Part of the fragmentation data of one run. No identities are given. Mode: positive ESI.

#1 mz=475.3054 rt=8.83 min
(133.085 | 7)
(144.070 | 8)
(177.111 | 12)
(221.134 | 4)
(282.279 | 6)
(283.264 | 7)
(289.162 | 4)
(333.184 | 5)
(375.209 | 6)
(473.343 | 44)
(475.306 | 100)

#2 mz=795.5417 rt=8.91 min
(795.544 | 100)

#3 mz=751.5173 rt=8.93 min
(751.517 | 100)

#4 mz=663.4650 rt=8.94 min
(663.465 | 100)

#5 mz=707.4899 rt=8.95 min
(707.490 | 100)

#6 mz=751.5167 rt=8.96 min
(751.392 | 2)
(751.516 | 100)

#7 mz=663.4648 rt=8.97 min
(663.464 | 100)

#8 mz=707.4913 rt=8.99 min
(133.086 | 1)
(707.491 | 100)

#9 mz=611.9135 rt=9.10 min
(133.086 | 100)
(144.078 | 26)
(177.110 | 68)
(183.209 | 21)
(188.101 | 36)
(229.143 | 27)
(377.216 | 25)
(533.306 | 22)
(597.461 | 28)

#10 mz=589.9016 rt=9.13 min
(133.086 | 100)
(144.076 | 84)
(166.089 | 39)
(177.112 | 43)
(333.192 | 35)
(377.214 | 66)
(587.421 | 44)

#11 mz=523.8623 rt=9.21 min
(133.085 | 74)
(144.076 | 31)
(166.088 | 27)
(177.111 | 100)
(178.112 | 29)
(199.132 | 48)
(210.112 | 20)
(221.132 | 19)
(283.260 | 60)
(289.161 | 41)
(331.179 | 18)
(333.189 | 60)
(377.214 | 21)
(457.310 | 16)

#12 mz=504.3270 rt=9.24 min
(133.084 | 5)
(144.076 | 10)
(166.090 | 8)
(177.111 | 5)
(188.104 | 4)
(333.185 | 6)
(377.211 | 5)
(421.245 | 3)
(479.256 | 3)
(501.318 | 5)
(501.374 | 17)
(501.817 | 5)
(502.380 | 11)
(504.327 | 100)

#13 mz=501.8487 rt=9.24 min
(102.065 | 25)
(117.093 | 17)
(124.083 | 17)
(133.085 | 71)
(144.076 | 37)
(166.088 | 23)
(177.110 | 100)
(221.137 | 30)
(289.165 | 17)
(333.189 | 45)
(377.212 | 37)
(385.249 | 17)
(421.240 | 21)
(481.263 | 17)

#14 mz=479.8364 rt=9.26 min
(133.085 | 76)
(144.076 | 43)
(166.086 | 23)
(177.111 | 100)
(221.136 | 19)
(289.162 | 24)
(333.189 | 36)
(375.197 | 30)
(377.211 | 52)
(413.294 | 21)
(427.310 | 24)
(437.236 | 16)
(443.301 | 16)
(457.311 | 16)

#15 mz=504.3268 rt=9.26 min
(133.083 | 10)
(144.075 | 13)
(166.086 | 8)
(177.114 | 7)
(221.139 | 6)
(289.161 | 7)
(333.184 | 9)
(377.217 | 10)
(421.238 | 5)
(479.300 | 5)
(501.374 | 30)
(502.377 | 23)
(504.326 | 100)

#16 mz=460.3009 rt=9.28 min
(133.085 | 10)
(144.075 | 3)
(166.086 | 4)
(177.110 | 6)
(233.068 | 2)
(311.290 | 3)
(333.187 | 4)
(375.200 | 4)
(377.212 | 6)
(435.781 | 4)
(437.235 | 4)
(457.295 | 5)
(457.789 | 6)
(460.300 | 100)

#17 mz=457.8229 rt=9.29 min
(133.085 | 100)
(144.076 | 74)
(166.086 | 38)
(177.112 | 60)
(189.042 | 36)
(255.230 | 45)
(309.276 | 47)
(333.189 | 74)
(337.314 | 38)
(377.215 | 79)
(421.234 | 63)
(435.280 | 41)
(437.239 | 75)
(455.424 | 56)

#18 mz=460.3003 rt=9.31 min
(133.083 | 9)
(144.076 | 5)
(177.111 | 9)
(333.196 | 7)
(421.247 | 5)
(457.291 | 6)
(457.347 | 8)
(458.349 | 5)
(460.299 | 100)

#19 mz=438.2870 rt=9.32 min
(144.073 | 7)
(233.064 | 8)
(377.219 | 11)
(435.283 | 9)
(435.778 | 9)
(436.282 | 7)
(436.777 | 13)
(438.287 | 100)

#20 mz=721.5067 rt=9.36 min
(133.085 | 3)
(721.506 | 100)

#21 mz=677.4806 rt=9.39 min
(133.086 | 1)
(677.481 | 100)

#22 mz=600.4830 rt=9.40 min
(97.103 | 2)
(215.127 | 74)
(216.129 | 11)
(217.130 | 2)
(311.293 | 100)
(312.296 | 26)
(313.297 | 4)
(600.483 | 26)

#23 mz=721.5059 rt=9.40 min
(721.507 | 100)

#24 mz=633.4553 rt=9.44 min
(633.455 | 100)

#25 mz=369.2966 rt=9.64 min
(106.085 | 12)
(283.259 | 2)
(311.294 | 14)
(324.360 | 2)
(354.335 | 3)
(369.296 | 100)

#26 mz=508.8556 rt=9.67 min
(133.085 | 72)
(144.075 | 54)
(166.086 | 54)
(177.110 | 100)
(331.165 | 54)
(349.191 | 30)
(481.257 | 40)

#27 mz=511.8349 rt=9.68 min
(133.086 | 12)
(144.074 | 10)
(166.087 | 14)
(177.111 | 10)
(511.833 | 100)

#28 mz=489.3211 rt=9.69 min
(133.084 | 6)
(144.076 | 6)
(177.112 | 4)
(377.214 | 5)
(378.213 | 6)
(385.261 | 4)
(421.242 | 5)
(471.325 | 5)
(481.257 | 8)
(486.313 | 4)
(486.828 | 7)
(489.322 | 100)

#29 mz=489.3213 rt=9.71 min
(133.086 | 18)
(177.113 | 10)
(333.177 | 6)
(377.212 | 7)
(481.257 | 7)
(486.313 | 7)
(486.821 | 7)
(487.356 | 9)
(489.321 | 100)

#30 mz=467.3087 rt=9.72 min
(133.085 | 17)
(143.107 | 8)
(333.180 | 7)
(337.308 | 7)
(465.310 | 7)
(467.309 | 100)

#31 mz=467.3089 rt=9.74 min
(133.087 | 7)
(143.106 | 9)
(177.111 | 6)
(283.261 | 14)
(289.159 | 5)
(377.221 | 7)
(464.305 | 5)
(464.799 | 6)
(467.308 | 100)

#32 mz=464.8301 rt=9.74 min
(133.087 | 68)
(144.074 | 51)
(177.111 | 100)
(289.157 | 59)
(333.186 | 57)
(377.218 | 48)
(437.238 | 55)
(457.315 | 52)

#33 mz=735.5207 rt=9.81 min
(735.518 | 100)

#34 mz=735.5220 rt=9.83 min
(735.522 | 100)

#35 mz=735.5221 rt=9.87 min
(177.107 | 1)
(735.522 | 100)

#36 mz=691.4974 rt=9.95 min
(133.081 | 2)
(691.496 | 100)

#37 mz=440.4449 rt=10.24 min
(255.230 | 100)
(256.234 | 22)
(353.337 | 9)
(440.444 | 26)

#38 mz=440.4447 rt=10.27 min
(255.231 | 100)
(256.234 | 25)
(257.235 | 3)
(353.338 | 8)
(440.448 | 28)

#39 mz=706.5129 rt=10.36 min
(705.510 | 100)
(706.516 | 40)

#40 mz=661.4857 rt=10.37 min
(660.441 | 1)
(661.373 | 1)
(661.487 | 100)

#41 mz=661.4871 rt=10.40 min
(661.487 | 100)

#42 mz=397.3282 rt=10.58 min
(214.250 | 4)
(228.267 | 10)
(309.272 | 3)
(311.293 | 3)
(352.392 | 3)
(364.388 | 3)
(382.404 | 3)
(397.328 | 100)

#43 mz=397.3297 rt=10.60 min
(115.962 | 1)
(214.253 | 2)
(228.268 | 2)
(309.278 | 1)
(311.293 | 1)
(352.395 | 1)
(364.397 | 1)
(382.403 | 2)
(397.329 | 100)

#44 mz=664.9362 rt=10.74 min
(144.075 | 8)
(177.114 | 9)
(419.232 | 6)
(421.239 | 6)
(664.939 | 100)

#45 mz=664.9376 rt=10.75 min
(133.085 | 11)
(144.075 | 5)
(166.087 | 11)
(177.112 | 9)
(333.184 | 7)
(657.361 | 5)
(664.937 | 100)

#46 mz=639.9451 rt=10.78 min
(133.084 | 100)
(144.075 | 60)
(166.087 | 79)
(177.112 | 81)
(188.103 | 27)
(210.116 | 56)
(221.140 | 31)
(232.135 | 32)
(333.183 | 50)
(377.206 | 41)
(419.217 | 28)
(421.238 | 38)
(613.334 | 23)

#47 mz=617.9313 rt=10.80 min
(117.090 | 23)
(133.084 | 70)
(166.090 | 43)
(177.111 | 63)
(188.103 | 26)
(265.166 | 19)
(377.211 | 33)
(421.242 | 21)
(457.318 | 19)
(465.259 | 27)
(543.396 | 21)
(551.282 | 26)
(613.339 | 25)
(615.442 | 100)

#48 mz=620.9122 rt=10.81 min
(133.085 | 8)
(333.190 | 5)
(377.211 | 6)
(421.240 | 6)
(620.910 | 100)

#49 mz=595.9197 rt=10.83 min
(133.086 | 70)
(144.077 | 46)
(166.091 | 100)
(177.110 | 92)
(210.117 | 29)
(331.168 | 40)
(377.212 | 36)
(421.232 | 36)
(525.276 | 26)
(569.305 | 34)

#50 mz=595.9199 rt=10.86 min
(133.085 | 93)
(144.078 | 100)
(155.102 | 49)
(166.088 | 67)
(177.112 | 80)
(215.126 | 29)
(221.141 | 45)
(309.188 | 43)
(333.190 | 43)
(377.217 | 40)
(421.243 | 35)
(463.249 | 48)
(569.312 | 36)

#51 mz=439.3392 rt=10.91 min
(439.340 | 100)

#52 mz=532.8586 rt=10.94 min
(133.083 | 13)
(144.075 | 19)
(532.859 | 100)

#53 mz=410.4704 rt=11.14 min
(228.265 | 11)
(410.469 | 100)

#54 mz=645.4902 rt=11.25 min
(645.490 | 100)

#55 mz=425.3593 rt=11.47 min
(424.486 | 41)
(425.359 | 100)
(425.490 | 13)

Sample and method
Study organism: Homo sapiens
Instrument: maXis
Run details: material: child mattress dust; health: asthma
Project: Mattress Dust
Repository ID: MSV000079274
